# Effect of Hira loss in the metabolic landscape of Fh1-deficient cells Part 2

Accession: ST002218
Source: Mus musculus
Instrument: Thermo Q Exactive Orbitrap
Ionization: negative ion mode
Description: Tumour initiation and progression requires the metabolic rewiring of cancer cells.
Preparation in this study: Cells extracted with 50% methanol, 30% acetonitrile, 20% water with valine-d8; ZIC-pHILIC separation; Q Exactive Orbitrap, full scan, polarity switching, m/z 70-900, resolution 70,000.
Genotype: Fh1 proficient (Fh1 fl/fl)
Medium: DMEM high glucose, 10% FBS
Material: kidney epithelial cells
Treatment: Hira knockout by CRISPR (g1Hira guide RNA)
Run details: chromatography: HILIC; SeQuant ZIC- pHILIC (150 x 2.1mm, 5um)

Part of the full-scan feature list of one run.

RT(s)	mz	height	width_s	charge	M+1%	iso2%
1096	436.774	5.3e5	10	-	-	-
1096	338.816	5.3e5	9	-	-	-
1096	300.860	2.7e5	9	-	-	-
1096	438.772	2.3e5	8	-	-	-
1096	498.710	1.9e5	9	-	-	-
1096	474.730	1.7e5	9	-	-	-
1096	172.926	1.4e5	11	-	-	-
1096	620.713	1.3e5	6	-	-	-
1096	536.730	1.2e5	9	-	-	-
1096	558.712	1.2e5	11	-	-	-
1096	680.651	9.9e4	9	-	-	-
1096	430.740	8.7e4	8	-	-	-
1096	560.710	8.6e4	6	-	-	-
1096	476.728	6.9e4	9	-	-	-
1097	218.914	1.8e5	11	-	-	-
1097	144.954	1.4e5	14	-	-	-
1097	642.695	1.1e5	10	-	-	-
1097	156.940	8.7e4	18	-	-	-
1097	658.669	8.5e4	9	-	-	-
1097	160.942	8.1e4	9	-	-	-
1097	190.892	6.8e4	13	-	-	-
1098	160.956	8.4e4	13	-	-	-
1098	266.011	8.2e4	5	-	-	-
1098	172.917	8.0e4	11	-	-	-
1099	98.025	7.5e5	54	-	-	-
1101	224.166	8.9e4	36	-	-	-
1107	93.001	2.7e5	78	-	-	-
1107	219.167	7.6e4	17	-	-	-
1108	488.783	1.2e5	17	-	-	-
1108	676.694	7.6e4	11	-	-	-
1110	432.816	4.2e5	19	-	-	-
1110	532.774	1.3e5	13	-	-	-
1110	450.788	8.6e4	15	-	-	-
1110	440.803	8.2e4	10	-	-	-
1111	73.030	7.2e5	23	-	-	-
1111	554.755	1.7e5	14	-	-	-
1111	538.781	1.5e5	18	-	-	-
1111	219.164	8.7e4	65	-	-	-
1112	117.019	4.8e5	18	-	-	-
1112	516.799	8.9e4	17	-	-	-
1113	98.025	6.6e5	5	-	-	-
1113	472.809	1.7e5	18	-	-	-
1113	402.821	6.9e4	17	-	-	-
1115	424.830	8.8e4	17	-	-	-
1116	468.794	7.6e4	19	-	-	-
1116	644.745	7.1e4	17	-	-	-
1117	310.878	6.2e5	29	1	4	7
1117	350.871	4.4e5	28	-	-	-
1117	416.842	3.9e5	26	-	-	-
1117	456.835	1.3e5	27	-	-	-
1117	522.807	1.1e5	26	-	-	-
1120	98.025	7.2e5	22	-	-	-
1120	85.030	4.1e5	69	-	-	-
1121	138.020	8.8e5	86	-	-	-
1121	89.025	8.1e5	8	-	-	-
1121	84.009	5.6e5	24	-	-	-
1121	346.855	1.1e5	41	-	-	-
1124	240.890	1.3e5	31	-	-	-
1125	280.882	1.1e5	41	-	-	-
1126	452.820	8.9e4	26	-	-	-
1129	117.019	4.9e5	22	-	-	-
1129	386.847	9.4e4	28	-	-	-
1129	99.009	8.6e4	48	-	-	-
1131	116.929	6.8e5	27	-	-	-
1131	330.881	1.1e5	45	-	-	-
1133	89.025	8.1e5	15	-	-	-
1133	194.906	2.1e5	37	-	-	-
1133	146.966	1.3e5	15	-	-	-
1133	117.929	8.8e4	44	-	-	-
1134	370.873	1.0e5	55	-	-	-
1137	94.993	7.5e5	41	-	-	-
1138	142.917	1.0e5	109	-	-	-
1138	106.041	9.8e4	11	-	-	-
1139	80.012	6.4e5	5	-	-	-
1139	206.950	5.0e5	5	-	-	-
1139	140.978	4.1e5	5	-	-	-
1139	268.925	4.1e5	5	-	-	-
1139	440.861	3.4e5	5	-	-	-
1139	312.915	2.8e5	5	-	-	-
1139	272.922	2.7e5	5	-	-	-
1139	103.999	2.4e5	6	-	-	-
1139	506.832	2.1e5	5	-	-	-
1139	96.988	1.6e5	11	-	-	-
1139	171.960	1.5e5	6	-	-	-
1139	124.002	1.2e5	5	-	-	-
1139	408.856	1.1e5	9	-	-	-
1139	204.971	9.8e4	6	-	-	-
1139	436.845	8.7e4	33	-	-	-
1139	628.771	8.4e4	33	-	-	-
1139	270.943	7.4e4	6	-	-	-
1140	98.025	7.0e5	9	-	-	-
1143	372.894	7.2e4	60	-	-	-
1147	78.959	9.1e4	58	-	-	-
1148	224.916	2.4e5	102	-	-	-
1148	264.908	1.6e5	78	-	-	-
1149	73.030	7.0e5	22	-	-	-
1149	266.929	1.3e5	143	-	-	-
1151	98.025	7.1e5	13	-	-	-
1152	94.993	8.1e5	15	-	-	-
1153	73.030	6.6e5	6	-	-	-
